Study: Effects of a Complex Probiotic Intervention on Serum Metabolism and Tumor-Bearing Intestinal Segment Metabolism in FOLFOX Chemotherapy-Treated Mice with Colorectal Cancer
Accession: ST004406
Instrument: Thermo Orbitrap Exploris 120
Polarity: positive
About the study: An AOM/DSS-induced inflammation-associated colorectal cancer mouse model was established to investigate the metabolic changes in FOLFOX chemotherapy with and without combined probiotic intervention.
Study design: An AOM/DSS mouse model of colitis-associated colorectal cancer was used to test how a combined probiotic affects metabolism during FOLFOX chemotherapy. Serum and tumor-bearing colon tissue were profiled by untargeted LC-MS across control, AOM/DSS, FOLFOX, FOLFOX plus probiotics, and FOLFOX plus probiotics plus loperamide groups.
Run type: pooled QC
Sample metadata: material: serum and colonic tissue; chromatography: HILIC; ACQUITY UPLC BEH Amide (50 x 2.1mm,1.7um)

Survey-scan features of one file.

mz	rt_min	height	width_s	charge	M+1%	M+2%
606.295	1.78	3.4e6	7	-	-	-
1135.669	1.78	1.9e6	5	1	75	-
591.325	1.78	1.5e6	7	-	-	-
727.515	1.78	8.3e5	7	1	49	-
632.944	1.78	5.7e5	3	-	-	-
621.494	1.78	4.4e5	5	-	-	-
140.118	1.78	3.8e5	11	-	-	-
127.098	1.78	3.6e5	11	-	-	-
121.301	1.78	2.8e5	3	-	-	-
506.360	1.79	2.3e6	7	1	27	-
549.374	1.79	2.2e6	6	-	-	-
673.526	1.79	1.8e6	5	1	36	-
75.061	1.79	8.2e5	4	-	-	-
590.381	1.79	7.5e5	5	-	-	-
70.065	1.79	7.3e5	9	-	-	-
712.546	1.79	5.6e5	4	-	-	-
283.173	1.79	5.5e5	5	-	-	-
366.263	1.79	4.4e5	5	-	-	-
1131.825	1.79	3.8e5	3	-	-	-
713.497	1.79	3.5e5	3	-	-	-
75.172	1.79	3.2e5	6	-	-	-
136.086	1.79	3.1e5	5	-	-	-
131.093	1.79	2.9e5	3	-	-	-
342.264	1.80	1.7e6	6	1	22	-
247.107	1.80	1.5e6	3	-	-	-
108.055	1.80	1.5e6	14	-	-	-
1003.709	1.80	8.1e5	4	1	71	-
584.311	1.80	8.1e5	4	-	-	-
537.374	1.80	5.7e5	5	-	-	-
432.280	1.80	5.3e5	9	-	-	-
128.082	1.80	5.2e5	13	-	-	-
545.287	1.80	4.8e5	3	-	-	-
113.071	1.80	4.6e5	11	-	-	-
697.523	1.80	4.6e5	5	-	-	-
118.634	1.80	4.3e5	3	-	-	-
438.320	1.80	4.2e5	5	-	-	-
526.430	1.80	4.1e5	9	-	-	-
734.569	1.80	3.7e5	5	-	-	-
97.076	1.80	3.5e5	12	-	-	-
132.102	1.80	3.2e5	9	-	-	-
831.694	1.81	1.4e6	6	1	53	-
494.361	1.81	1.3e6	6	1	28	-
661.527	1.81	8.0e5	7	-	-	-
219.076	1.81	4.7e5	4	-	-	-
100.039	1.81	4.6e5	41	-	-	-
116.191	1.81	4.5e5	5	-	-	-
122.071	1.81	4.0e5	10	-	-	-
116.415	1.81	2.5e5	4	-	-	-
606.448	1.82	3.4e6	5	1	43	-
594.450	1.82	1.8e6	5	1	34	-
115.967	1.82	1.1e6	3	-	-	-
1052.672	1.82	9.1e5	5	-	-	-
647.509	1.82	8.5e5	3	-	-	-
1001.693	1.82	8.4e5	3	-	-	-
1054.690	1.82	8.1e5	3	-	-	-
122.081	1.82	5.3e5	3	-	-	-
116.079	1.82	5.1e5	3	-	-	-
1065.177	1.82	3.1e5	3	-	-	-
130.588	1.82	3.1e5	4	-	-	-
834.598	1.82	3.1e5	3	-	-	-
999.679	1.83	1.1e6	3	1	59	-
829.677	1.83	1.1e6	11	1	66	-
504.346	1.83	1.0e6	5	1	38	-
115.743	1.83	9.1e5	5	-	-	-
578.392	1.83	6.6e5	4	-	-	-
165.051	1.83	6.1e5	13	-	-	-
548.310	1.83	4.5e5	3	-	-	-
115.855	1.83	4.5e5	3	-	-	-
1101.781	1.83	4.4e5	3	-	-	-
602.416	1.83	4.1e5	3	-	-	-
130.061	1.83	3.4e5	3	-	-	-
184.069	1.84	3.5e6	6	1	10	-
466.329	1.84	3.3e6	5	1	26	-
112.853	1.84	3.3e6	3	-	-	-
1029.685	1.84	2.4e6	3	1	45	-
749.444	1.84	1.6e6	3	-	-	-
1027.665	1.84	1.5e6	3	-	-	-
975.680	1.84	1.3e6	3	-	-	-
600.399	1.84	1.3e6	5	1	44	-
509.344	1.84	9.8e5	4	-	-	-
598.387	1.84	9.6e5	5	-	-	-
115.631	1.84	7.3e5	5	-	-	-
532.337	1.84	6.9e5	5	-	-	-
574.386	1.84	6.9e5	5	-	-	-
1039.160	1.84	6.4e5	3	-	-	-
1021.626	1.85	3.0e6	4	1	70	35
455.187	1.85	2.6e6	3	-	-	-
140.002	1.85	2.6e6	11	-	-	-
1013.654	1.85	2.5e6	3	1	67	-
112.964	1.85	1.7e6	4	-	-	-
497.295	1.85	1.6e6	3	-	-	-
521.394	1.85	1.6e6	4	-	-	-
1050.660	1.85	1.2e6	5	2	68	-
184.077	1.85	1.0e6	6	-	-	-
566.415	1.85	9.1e5	5	-	-	-
594.309	1.85	8.4e5	3	-	-	-
1026.659	1.85	8.1e5	4	-	-	-
130.085	1.85	7.3e5	12	-	-	-
618.307	1.85	6.6e5	3	-	-	-
1099.764	1.85	5.2e5	5	-	-	-
594.262	1.85	3.9e5	3	-	-	-
1071.653	1.85	3.7e5	5	-	-	-
464.312	1.87	2.9e6	5	1	28	-
110.186	1.87	2.1e6	3	-	-	-
497.380	1.87	1.9e6	3	-	-	-
997.625	1.87	1.8e6	3	1	54	-
502.326	1.87	1.8e6	4	-	-	-
1045.627	1.87	1.6e6	4	1	66	-
596.371	1.87	1.6e6	5	1	45	-
228.098	1.87	1.5e6	4	-	-	-
110.298	1.87	9.8e5	3	-	-	-
592.472	1.87	8.8e5	4	-	-	-
124.086	1.87	7.5e5	3	-	-	-
576.399	1.87	6.8e5	3	-	-	-
745.587	1.87	5.4e5	3	-	-	-
795.429	1.88	3.3e6	3	1	45	-
118.186	1.88	3.0e6	3	-	-	-
1061.656	1.88	2.4e6	6	1	53	-
1069.627	1.88	1.8e6	3	1	68	-
1085.656	1.88	1.5e6	3	1	73	-
118.298	1.88	1.5e6	3	-	-	-
158.012	1.88	1.2e6	11	-	-	-
989.655	1.88	1.2e6	3	-	-	-
120.853	1.88	1.1e6	5	-	-	-
551.313	1.88	8.0e5	5	-	-	-
120.964	1.88	7.1e5	3	-	-	-
539.312	1.88	6.4e5	4	-	-	-
1117.718	1.89	2.5e6	3	1	56	47
771.428	1.89	2.0e6	3	-	-	-
1105.719	1.89	1.6e6	3	1	57	-
274.183	1.89	1.6e6	3	-	-	-
569.296	1.89	1.3e6	3	-	-	-
181.028	1.89	1.2e6	13	-	-	-
1025.655	1.89	8.4e5	3	-	-	-
626.394	1.89	7.2e5	3	-	-	-
98.975	1.89	6.9e5	8	-	-	-
462.298	1.89	6.1e5	4	-	-	-
340.247	1.89	3.0e5	6	-	-	-
1081.716	1.90	1.8e6	3	1	56	-
751.462	1.90	1.5e6	3	-	-	-
717.553	1.90	1.3e6	4	-	-	-
316.248	1.90	1.2e6	3	-	-	-
123.520	1.90	1.1e6	3	-	-	-
382.259	1.90	9.7e5	3	-	-	-
199.001	1.90	8.1e5	17	-	-	-
142.086	1.90	6.5e5	6	-	-	-
149.023	1.90	5.1e5	32	-	-	-
1061.747	1.91	3.4e6	3	-	-	-
118.634	1.91	3.0e6	3	-	-	-
480.308	1.91	2.8e6	5	1	32	-
116.416	1.91	2.6e6	3	-	-	-
721.580	1.91	2.3e6	4	-	-	-
590.384	1.91	2.0e6	4	-	-	-
1059.734	1.91	1.9e6	3	1	69	-
118.746	1.91	1.7e6	3	-	-	-
121.301	1.91	1.7e6	3	-	-	-
116.527	1.91	1.5e6	3	-	-	-
564.440	1.91	1.4e6	3	-	-	-
121.412	1.91	1.1e6	3	-	-	-
121.077	1.91	8.0e5	4	-	-	-
133.553	1.91	5.6e5	3	-	-	-
118.857	1.91	4.4e5	3	-	-	-
200.996	1.91	3.1e5	13	-	-	-
116.192	1.92	3.0e6	3	-	-	-
928.589	1.92	2.9e6	3	-	-	-
1053.686	1.92	2.7e6	4	-	-	-
118.410	1.92	1.4e6	3	-	-	-
314.232	1.92	1.1e6	5	-	-	-
131.094	1.92	1.1e6	5	-	-	-
538.425	1.93	2.5e6	3	-	-	-
909.548	1.93	2.1e6	3	-	-	-
885.546	1.93	1.4e6	3	-	-	-
130.588	1.93	6.6e5	3	-	-	-
502.329	1.94	3.2e6	5	-	-	-
115.744	1.94	3.1e6	3	-	-	-
116.079	1.94	2.2e6	3	-	-	-
454.291	1.94	1.6e6	3	-	-	-
534.354	1.94	1.1e6	5	-	-	-
113.077	1.95	2.9e6	5	-	-	-
113.412	1.95	1.5e6	5	-	-	-
104.107	1.96	2.2e6	7	-	-	-
115.631	1.96	2.2e6	4	-	-	-
124.083	1.96	7.2e5	4	-	-	-
496.630	1.98	2.3e6	4	-	-	-
127.031	1.98	1.7e6	4	-	-	-
130.086	1.98	1.6e6	5	-	-	-
1027.667	1.98	1.5e6	4	-	-	-
578.394	1.98	1.1e6	5	-	-	-
442.351	1.99	3.0e6	5	1	27	-
110.409	1.99	2.7e6	4	-	-	-
124.086	1.99	2.0e6	4	-	-	-
1029.626	1.99	1.7e6	3	-	-	-
127.152	1.99	5.9e5	3	-	-	-
520.380	2.00	3.5e6	2	-	-	-
594.307	2.00	1.9e6	3	-	-	-
515.313	2.00	1.8e6	3	2	50	-
762.978	2.00	1.3e6	3	-	-	-
124.210	2.00	1.0e6	3	-	-	-
86.096	2.00	6.0e5	4	-	-	-
504.306	2.01	2.9e6	3	1	30	-
